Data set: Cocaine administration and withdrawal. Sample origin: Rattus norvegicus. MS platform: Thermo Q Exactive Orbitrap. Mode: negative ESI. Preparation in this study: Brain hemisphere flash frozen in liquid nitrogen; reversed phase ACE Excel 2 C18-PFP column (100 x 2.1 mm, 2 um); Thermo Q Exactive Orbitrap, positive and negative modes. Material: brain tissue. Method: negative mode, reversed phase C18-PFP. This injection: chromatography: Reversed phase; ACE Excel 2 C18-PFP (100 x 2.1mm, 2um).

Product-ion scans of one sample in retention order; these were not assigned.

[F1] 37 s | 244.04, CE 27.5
96.88 ... 100; 146.05 ... 21
181.25 ... 28; 182.00 ... 64
198.48 ... 6; 199.55 ... 65

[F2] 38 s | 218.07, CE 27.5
168.11 ... 100

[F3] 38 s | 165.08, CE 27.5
74.95 ... 7; 129.05 ... 35
147.09 ... 100; 164.98 ... 8

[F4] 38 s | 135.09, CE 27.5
74.96 ... 13; 88.97 ... 2
90.93 ... 2; 116.96 ... 31
134.92 ... 100

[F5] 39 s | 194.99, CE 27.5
98.94 ... 5; 128.89 ... 100
158.99 ... 15; 176.92 ... 40

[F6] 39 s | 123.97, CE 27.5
123.95 ... 100

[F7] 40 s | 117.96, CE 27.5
60.93 ... 1; 72.88 ... 3
74.07 ... 6; 88.97 ... 1
117.95 ... 100

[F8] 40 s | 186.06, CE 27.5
89.00 ... 9; 90.99 ... 24
92.00 ... 30; 92.95 ... 22
104.05 ... 6; 115.87 ... 18
116.93 ... 9; 118.06 ... 9
121.92 ... 10; 123.02 ... 18
123.97 ... 52; 125.08 ... 7
135.05 ... 9; 146.06 ... 14
147.02 ... 52; 147.96 ... 60
149.09 ... 14; 153.97 ... 9
155.00 ... 11; 166.01 ... 56
166.98 ... 100; 168.12 ... 43

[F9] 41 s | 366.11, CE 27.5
142.96 ... 4; 178.96 ... 100
184.97 ... 16; 186.00 ... 29
276.14 ... 9; 305.83 ... 5

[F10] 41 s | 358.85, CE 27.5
152.88 ... 4; 170.99 ... 26
179.05 ... 7; 186.13 ... 5
192.03 ... 10; 220.99 ... 42
238.92 ... 14; 242.02 ... 35
244.94 ... 5; 260.07 ... 5
268.05 ... 6; 272.92 ... 68
273.92 ... 100; 274.99 ... 34
277.97 ... 8; 289.14 ... 18
296.79 ... 17; 301.98 ... 9
314.24 ... 14; 314.99 ... 14
339.75 ... 6; 341.08 ... 13

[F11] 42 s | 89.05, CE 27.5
58.92 ... 8; 71.00 ... 14
88.92 ... 100

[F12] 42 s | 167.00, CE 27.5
123.90 ... 36; 166.93 ... 100

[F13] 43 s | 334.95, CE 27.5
167.09 ... 100

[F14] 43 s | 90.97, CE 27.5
59.03 ... 2; 70.99 ... 3
88.99 ... 3; 91.05 ... 100

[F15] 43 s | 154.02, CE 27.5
93.03 ... 2; 109.09 ... 3
110.08 ... 2; 136.01 ... 22
137.07 ... 22; 154.00 ... 100

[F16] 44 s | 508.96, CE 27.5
166.93 ... 100

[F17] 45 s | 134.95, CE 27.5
91.02 ... 100; 135.01 ... 11

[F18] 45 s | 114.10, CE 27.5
113.01 ... 1; 114.11 ... 100

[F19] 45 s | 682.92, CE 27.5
221.09 ... 5; 280.89 ... 6
323.14 ... 5; 340.94 ... 100
502.82 ... 9; 622.96 ... 12

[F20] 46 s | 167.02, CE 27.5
102.04 ... 2; 107.01 ... 6
123.90 ... 36; 166.92 ... 100

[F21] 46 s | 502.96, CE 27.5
178.98 ... 11; 221.11 ... 20
262.91 ... 14; 280.91 ... 29
424.97 ... 100; 484.34 ... 9
485.00 ... 53

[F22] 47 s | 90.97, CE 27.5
59.01 ... 3; 70.99 ... 3
89.00 ... 2; 91.07 ... 100

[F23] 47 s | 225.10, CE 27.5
153.95 ... 100; 163.01 ... 28
181.05 ... 6; 206.97 ... 8

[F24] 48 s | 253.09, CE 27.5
86.94 ... 5; 88.99 ... 27
91.07 ... 10; 100.92 ... 38
112.91 ... 25; 118.92 ... 35
125.00 ... 5; 130.87 ... 12
142.95 ... 42; 148.91 ... 7
150.81 ... 9; 160.85 ... 47
178.89 ... 100

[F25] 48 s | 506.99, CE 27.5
253.23 ... 100

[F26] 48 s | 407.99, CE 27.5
154.07 ... 100

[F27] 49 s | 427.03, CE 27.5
172.97 ... 100

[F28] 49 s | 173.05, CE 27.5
131.02 ... 100; 154.98 ... 4
173.05 ... 20

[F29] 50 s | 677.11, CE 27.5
221.10 ... 7; 280.86 ... 6
323.18 ... 4; 341.04 ... 54
383.10 ... 4; 424.88 ... 18
503.06 ... 100

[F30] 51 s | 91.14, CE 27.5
59.02 ... 7; 70.96 ... 8
89.02 ... 4; 90.93 ... 100

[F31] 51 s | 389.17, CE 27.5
164.95 ... 50; 285.04 ... 35
328.02 ... 14; 371.97 ... 100

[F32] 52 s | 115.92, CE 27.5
116.10 ... 100

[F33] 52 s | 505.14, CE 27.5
160.93 ... 10; 178.97 ... 38
179.95 ... 15; 221.14 ... 7
222.09 ... 5; 250.76 ... 4
282.06 ... 5; 323.17 ... 13
324.16 ... 24; 340.34 ... 5
341.12 ... 60; 342.05 ... 100
343.07 ... 8; 425.03 ... 6
425.90 ... 25; 443.80 ... 12
486.04 ... 9

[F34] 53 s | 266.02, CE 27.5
178.06 ... 15; 222.01 ... 100

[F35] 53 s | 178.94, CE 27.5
134.98 ... 2; 135.96 ... 28
160.95 ... 2; 178.95 ... 100

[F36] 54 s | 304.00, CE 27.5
148.93 ... 5; 222.09 ... 6
224.05 ... 100; 225.00 ... 6

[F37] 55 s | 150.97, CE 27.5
107.93 ... 3; 151.08 ... 100

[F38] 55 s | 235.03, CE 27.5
80.80 ... 9; 106.87 ... 79
124.02 ... 100; 127.07 ... 20
153.08 ... 10; 171.08 ... 31
235.02 ... 26

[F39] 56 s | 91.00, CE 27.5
58.99 ... 7; 71.03 ... 9
88.97 ... 5; 90.94 ... 100

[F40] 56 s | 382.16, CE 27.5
114.91 ... 5; 134.05 ... 16
206.01 ... 100; 207.02 ... 10
250.03 ... 30; 266.15 ... 15
364.13 ... 5

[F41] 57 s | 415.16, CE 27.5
130.94 ... 8; 142.93 ... 17
160.88 ... 19; 178.90 ... 100
220.98 ... 7; 235.10 ... 12
253.03 ... 48

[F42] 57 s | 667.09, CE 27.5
220.93 ... 5; 323.01 ... 12
324.07 ... 7; 340.98 ... 66
341.97 ... 29; 383.16 ... 5
424.89 ... 14; 425.96 ... 12
503.05 ... 100; 504.09 ... 70
545.16 ... 8; 546.15 ... 8
587.12 ... 9; 588.12 ... 12
604.87 ... 14; 605.95 ... 20

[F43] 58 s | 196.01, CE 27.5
78.97 ... 6; 134.04 ... 8
135.02 ... 35; 151.97 ... 51
179.04 ... 100

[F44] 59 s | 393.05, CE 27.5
195.99 ... 100

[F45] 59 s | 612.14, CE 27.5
195.97 ... 100; 415.15 ... 75

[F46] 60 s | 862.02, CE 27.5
341.04 ... 11; 502.96 ... 32
545.19 ... 9; 587.06 ... 11
604.82 ... 14; 647.00 ... 6
665.11 ... 100

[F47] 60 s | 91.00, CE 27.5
58.97 ... 6; 70.88 ... 9
88.98 ... 4; 90.93 ... 100

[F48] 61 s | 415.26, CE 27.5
142.95 ... 13; 161.01 ... 13
179.01 ... 100; 180.02 ... 5
184.86 ... 5; 221.10 ... 30
235.08 ... 10; 253.10 ... 9
262.89 ... 5; 280.51 ... 8
281.12 ... 4; 323.05 ... 10
341.05 ... 13

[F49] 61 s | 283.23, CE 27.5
150.91 ... 100; 151.94 ... 6

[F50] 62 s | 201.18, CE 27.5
155.99 ... 100; 182.95 ... 5

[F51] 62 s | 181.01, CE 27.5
121.96 ... 4; 137.07 ... 5
137.92 ... 54; 138.94 ... 2
180.96 ... 100

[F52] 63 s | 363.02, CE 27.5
181.08 ... 100

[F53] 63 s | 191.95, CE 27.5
148.08 ... 100

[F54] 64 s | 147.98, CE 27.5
118.92 ... 3; 120.02 ... 2
130.01 ... 1; 147.97 ... 100

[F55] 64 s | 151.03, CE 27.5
50.22 ... 13; 100.01 ... 11
150.96 ... 100

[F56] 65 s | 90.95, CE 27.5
58.93 ... 6; 71.00 ... 13
88.86 ... 6; 90.94 ... 100

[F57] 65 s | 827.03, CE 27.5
323.04 ... 100; 443.02 ... 5
502.87 ... 34; 545.25 ... 17
587.02 ... 39; 604.74 ... 12
664.96 ... 77; 707.28 ... 17
749.10 ... 28; 766.97 ... 11

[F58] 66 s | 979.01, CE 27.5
323.17 ... 9; 502.84 ... 5
664.83 ... 24; 749.06 ... 6
767.25 ... 4; 827.04 ... 100

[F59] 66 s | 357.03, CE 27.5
277.06 ... 100; 278.08 ... 10

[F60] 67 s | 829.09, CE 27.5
323.04 ... 13; 340.96 ... 16
424.87 ... 5; 503.01 ... 51
504.05 ... 8; 545.19 ... 10
546.28 ... 6; 587.02 ... 20
588.15 ... 6; 605.00 ... 27
606.13 ... 7; 664.96 ... 100
666.03 ... 25; 707.19 ... 8
749.23 ... 12; 750.12 ... 4
767.09 ... 11

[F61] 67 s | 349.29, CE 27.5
145.04 ... 4; 187.04 ... 74
259.08 ... 100; 260.18 ... 5
331.12 ... 4

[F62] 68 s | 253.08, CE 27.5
120.97 ... 100

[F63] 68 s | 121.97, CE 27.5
77.88 ... 8; 121.95 ... 100
